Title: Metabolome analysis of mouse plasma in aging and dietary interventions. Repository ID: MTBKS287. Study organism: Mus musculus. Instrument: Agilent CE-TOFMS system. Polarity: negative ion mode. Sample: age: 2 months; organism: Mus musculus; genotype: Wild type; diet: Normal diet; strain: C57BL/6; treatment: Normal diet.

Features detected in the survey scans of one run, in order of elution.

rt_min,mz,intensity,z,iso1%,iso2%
27.68,58.551,3.0e3,-,-,-
27.68,92.626,1.6e3,-,-,-
27.69,60.400,4.5e3,-,-,-
27.69,344.983,1.5e3,-,-,-
27.70,120.932,2.5e3,-,-,-
27.70,121.226,2.2e3,-,-,-
27.72,120.663,3.3e3,-,-,-
27.72,61.495,1.7e3,-,-,-
27.73,62.067,1.4e3,-,-,-
27.73,121.771,1.4e3,-,-,-
27.75,120.485,3.9e3,-,-,-
27.75,121.906,1.4e3,-,-,-
27.76,120.274,5.1e3,-,-,-
27.76,120.881,2.6e3,-,-,-
27.76,118.704,1.8e3,-,-,-
27.76,61.577,1.6e3,-,-,-
27.77,60.536,3.7e3,-,-,-
27.78,60.283,5.8e3,-,-,-
27.78,92.291,3.5e3,-,-,-
27.78,118.311,2.0e3,-,-,-
27.80,92.335,3.2e3,-,-,-
27.80,92.397,2.7e3,-,-,-
27.80,106.025,1.8e3,-,-,-
27.81,150.043,1.3e3,-,-,-
27.82,122.046,2.7e3,-,-,-
27.82,61.732,1.6e3,-,-,-
27.84,194.983,3.1e3,-,-,-
27.85,58.971,4.2e3,-,-,-
27.85,120.843,2.6e3,-,-,-
27.86,120.408,4.3e3,-,-,-
27.86,60.686,3.0e3,-,-,-
27.87,120.172,6.9e3,-,-,-
27.87,120.426,4.4e3,-,-,-
27.88,60.202,6.4e3,-,-,-
27.88,60.454,4.2e3,-,-,-
27.89,682.020,1.5e3,-,-,-
27.90,59.949,7.4e3,-,-,-
27.90,119.987,6.2e3,-,-,-
27.90,134.047,2.7e3,-,-,-
27.90,124.039,1.4e3,-,-,-
27.91,60.184,6.6e3,-,-,-
27.91,194.988,3.2e3,-,-,-
27.91,77.022,1.7e3,-,-,-
27.92,65.998,1.6e3,-,-,-
27.95,59.922,7.7e3,-,-,-
